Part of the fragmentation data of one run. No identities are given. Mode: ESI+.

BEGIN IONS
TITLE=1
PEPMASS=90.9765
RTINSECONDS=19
77.0085 4
79.0179 82
80.0345 23
81.0331 100
82.0140 13
84.0114 46
88.0231 48
90.9765 21
END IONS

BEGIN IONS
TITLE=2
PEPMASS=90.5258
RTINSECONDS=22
79.0180 100
80.0344 9
81.0332 51
82.0140 4
83.0143 5
83.0379 10
83.1006 2
84.0114 14
88.0231 66
END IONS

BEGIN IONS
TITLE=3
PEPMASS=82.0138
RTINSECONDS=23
77.0084 2
77.0294 2
78.0371 15
80.0345 100
82.0139 56
END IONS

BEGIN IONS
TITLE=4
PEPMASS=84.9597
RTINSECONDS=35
84.9597 100
85.0285 18
85.0398 26
85.0476 37
85.0649 5
85.0762 23
85.0841 4
END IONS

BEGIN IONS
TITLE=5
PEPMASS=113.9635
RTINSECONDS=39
79.0545 2
86.0601 100
90.9476 57
91.0573 11
96.0443 3
96.0807 3
97.0282 4
97.0646 3
108.9580 25
113.9635 15
END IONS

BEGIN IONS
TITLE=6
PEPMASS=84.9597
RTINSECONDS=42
84.9597 100
85.0286 16
85.0397 22
85.0474 34
85.0648 12
85.0759 20
85.0837 3
END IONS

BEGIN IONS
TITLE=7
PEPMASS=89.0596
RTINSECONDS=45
87.0039 100
89.0599 36
END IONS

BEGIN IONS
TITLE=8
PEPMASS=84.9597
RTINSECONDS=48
84.9598 100
85.0285 20
85.0397 24
85.0475 27
85.0650 9
85.0761 21
END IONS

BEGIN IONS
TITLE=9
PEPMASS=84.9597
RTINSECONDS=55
84.9597 100
85.0285 15
85.0398 15
85.0474 22
85.0649 7
85.0759 15
85.0838 2
END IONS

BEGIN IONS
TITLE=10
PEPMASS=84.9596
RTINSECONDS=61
75.9776 2
84.9597 100
END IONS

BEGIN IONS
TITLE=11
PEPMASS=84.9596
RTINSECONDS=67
84.9597 100
85.0285 15
85.0399 20
85.0475 28
85.0648 8
85.0760 16
END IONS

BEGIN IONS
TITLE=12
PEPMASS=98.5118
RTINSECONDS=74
77.9988 6
81.0332 1
81.0445 2
81.0700 2
87.0040 100
90.9476 12
96.0091 12
END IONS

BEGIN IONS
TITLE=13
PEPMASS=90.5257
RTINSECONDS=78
79.0179 100
88.0230 66
END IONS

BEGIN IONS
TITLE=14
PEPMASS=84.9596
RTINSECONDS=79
84.9597 100
85.0285 17
85.0398 16
85.0472 21
85.0648 8
85.0760 14
85.0840 2
END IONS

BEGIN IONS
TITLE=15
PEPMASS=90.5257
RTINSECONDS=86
79.0180 100
88.0232 77
END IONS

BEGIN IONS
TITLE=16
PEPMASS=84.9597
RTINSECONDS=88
84.9111 3
84.9596 100
85.0285 13
85.0396 25
85.0472 23
85.0648 6
85.0760 17
END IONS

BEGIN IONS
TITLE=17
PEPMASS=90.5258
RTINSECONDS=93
79.0180 100
88.0232 53
END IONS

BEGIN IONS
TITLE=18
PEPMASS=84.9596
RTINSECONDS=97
84.9597 100
85.0284 13
85.0395 20
85.0472 18
85.0648 3
85.0761 13
END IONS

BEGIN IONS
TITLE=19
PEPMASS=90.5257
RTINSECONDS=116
75.5408 4
76.5154 22
79.0179 100
81.5210 6
88.0231 55
END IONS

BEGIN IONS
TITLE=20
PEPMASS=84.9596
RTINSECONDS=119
84.9597 100
85.0283 8
85.0397 27
85.0477 19
85.0650 6
85.0760 24
85.0842 4
END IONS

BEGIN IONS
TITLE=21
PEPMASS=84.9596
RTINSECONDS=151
84.9597 100
85.0283 7
85.0398 43
85.0477 23
85.0646 7
85.0761 34
END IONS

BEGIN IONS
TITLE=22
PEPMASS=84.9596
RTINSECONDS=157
84.9597 100
85.0398 51
85.0477 12
85.0644 6
85.0761 27
85.0843 6
END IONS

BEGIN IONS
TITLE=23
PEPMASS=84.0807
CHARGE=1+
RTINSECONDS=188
79.3378 6
84.0808 100
END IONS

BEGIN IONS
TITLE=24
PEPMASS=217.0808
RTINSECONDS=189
80.9479 62
83.0857 4
84.0890 3
90.9765 15
108.0890 3
112.0838 3
164.1513 13
182.1622 4
204.2316 2
217.0810 100
END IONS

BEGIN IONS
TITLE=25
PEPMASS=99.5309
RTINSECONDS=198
82.0651 100
83.0490 30
83.0855 44
END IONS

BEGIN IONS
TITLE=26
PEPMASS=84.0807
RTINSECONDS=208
84.0444 100
84.0808 41
END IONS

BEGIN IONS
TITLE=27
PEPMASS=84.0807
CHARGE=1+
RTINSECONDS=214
84.0443 100
84.0807 31
END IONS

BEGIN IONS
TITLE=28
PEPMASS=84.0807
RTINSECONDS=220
78.5894 5
84.0809 100
END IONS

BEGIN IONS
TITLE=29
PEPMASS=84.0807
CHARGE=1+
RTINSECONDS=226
83.8907 2
84.0444 100
84.0808 38
END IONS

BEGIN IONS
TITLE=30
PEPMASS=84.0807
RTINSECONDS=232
78.7468 6
84.0809 100
END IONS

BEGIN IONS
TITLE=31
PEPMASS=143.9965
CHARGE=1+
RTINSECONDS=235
79.0180 100
80.0159 5
84.9597 89
88.0231 61
91.0276 11
98.0599 23
100.0757 10
102.0660 9
102.9701 30
120.9806 20
END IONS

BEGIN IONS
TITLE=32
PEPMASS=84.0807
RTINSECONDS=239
75.2572 6
84.0808 100
END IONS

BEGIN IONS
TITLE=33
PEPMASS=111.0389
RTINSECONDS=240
83.0605 61
87.0040 27
88.0041 100
88.0230 24
94.0289 88
97.0093 78
97.0282 20
END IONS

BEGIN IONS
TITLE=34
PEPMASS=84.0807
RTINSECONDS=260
84.0444 100
84.0554 22
84.0807 53
END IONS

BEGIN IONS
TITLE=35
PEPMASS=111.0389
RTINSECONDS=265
83.0604 49
87.0040 70
88.0042 100
88.0231 25
93.0447 15
94.0287 67
97.0095 58
END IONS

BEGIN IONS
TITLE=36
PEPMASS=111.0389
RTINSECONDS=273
75.1001 10
83.0605 19
87.0041 21
88.0039 100
88.0230 14
94.0285 62
97.0094 63
END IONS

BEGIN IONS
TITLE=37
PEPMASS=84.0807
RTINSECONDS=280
84.0443 100
84.0555 27
84.0807 53
END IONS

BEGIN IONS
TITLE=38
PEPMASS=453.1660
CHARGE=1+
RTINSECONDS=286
79.9108 5
89.0592 4
179.8439 6
323.1583 67
385.1290 43
397.0895 5
403.1363 5
407.1117 6
425.1221 17
453.1661 100
END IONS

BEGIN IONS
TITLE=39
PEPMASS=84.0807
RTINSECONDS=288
84.0444 100
84.0556 15
84.0807 55
END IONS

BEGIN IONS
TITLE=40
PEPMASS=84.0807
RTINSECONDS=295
75.6112 5
84.0808 100
END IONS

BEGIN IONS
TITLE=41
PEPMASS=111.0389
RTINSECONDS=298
82.0523 15
83.0604 66
87.0039 64
88.0042 100
93.0450 20
94.0286 57
97.0094 81
END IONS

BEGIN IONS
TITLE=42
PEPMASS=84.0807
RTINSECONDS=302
84.0444 100
84.0557 18
84.0808 57
END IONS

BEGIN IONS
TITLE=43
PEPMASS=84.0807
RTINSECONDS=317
84.0444 100
84.0556 17
84.0807 35
END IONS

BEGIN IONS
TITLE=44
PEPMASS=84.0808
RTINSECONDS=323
84.0445 100
84.0808 23
END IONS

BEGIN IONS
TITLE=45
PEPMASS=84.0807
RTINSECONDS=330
84.0444 100
84.0556 13
84.0808 32
END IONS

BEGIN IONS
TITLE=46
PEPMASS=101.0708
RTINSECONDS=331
80.5113 5
101.0709 100
END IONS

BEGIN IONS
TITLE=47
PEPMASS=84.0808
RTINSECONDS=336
75.3511 8
84.0808 100
END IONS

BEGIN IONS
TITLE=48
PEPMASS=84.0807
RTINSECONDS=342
76.7234 8
84.0809 100
END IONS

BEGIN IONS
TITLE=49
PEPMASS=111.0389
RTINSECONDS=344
83.0605 26
88.0043 100
94.0287 99
97.0094 73
END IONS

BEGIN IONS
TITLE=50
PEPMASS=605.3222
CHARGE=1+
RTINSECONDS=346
87.0263 11
143.0887 6
160.0756 8
268.1696 1
270.1850 14
302.1566 100
304.1715 10
336.1445 2
343.2237 1
END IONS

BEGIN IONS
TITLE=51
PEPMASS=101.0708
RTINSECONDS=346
83.0489 6
101.0709 100
END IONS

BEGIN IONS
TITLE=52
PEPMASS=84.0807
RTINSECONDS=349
84.0445 100
84.0554 21
84.0807 37
END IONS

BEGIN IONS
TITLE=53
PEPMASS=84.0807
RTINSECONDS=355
84.0444 100
84.0558 24
84.0808 40
END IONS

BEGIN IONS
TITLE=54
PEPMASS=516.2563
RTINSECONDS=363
194.0635 4
263.0468 22
270.1844 6
319.1091 50
375.1721 100
431.2340 31
487.2968 18
516.2569 9
END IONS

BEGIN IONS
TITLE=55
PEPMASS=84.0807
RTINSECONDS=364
84.0445 100
84.0557 22
84.0809 36
END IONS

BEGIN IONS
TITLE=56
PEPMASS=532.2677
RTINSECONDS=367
263.0464 22
319.1090 49
375.1719 100
431.2342 37
487.2970 26
532.2646 10
END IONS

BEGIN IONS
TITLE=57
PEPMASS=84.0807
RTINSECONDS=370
84.0445 100
84.0556 22
84.0808 56
END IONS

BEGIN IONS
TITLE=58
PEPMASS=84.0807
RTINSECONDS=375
80.0848 7
84.0809 100
END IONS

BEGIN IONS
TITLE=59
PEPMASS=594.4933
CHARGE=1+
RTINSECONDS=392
145.1222 100
295.2630 16
447.3485 10
448.3494 3
511.8146 3
END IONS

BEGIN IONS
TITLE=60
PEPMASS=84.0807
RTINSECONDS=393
76.1731 5
84.0808 100
END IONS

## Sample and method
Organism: Homo sapiens
Mass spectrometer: Q Exactive
Extract: methanol-water (1:1)
Clinical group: no disease reported
Material: tooth powder
Method: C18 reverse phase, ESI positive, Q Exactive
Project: phase2 1000 teeth
Accession: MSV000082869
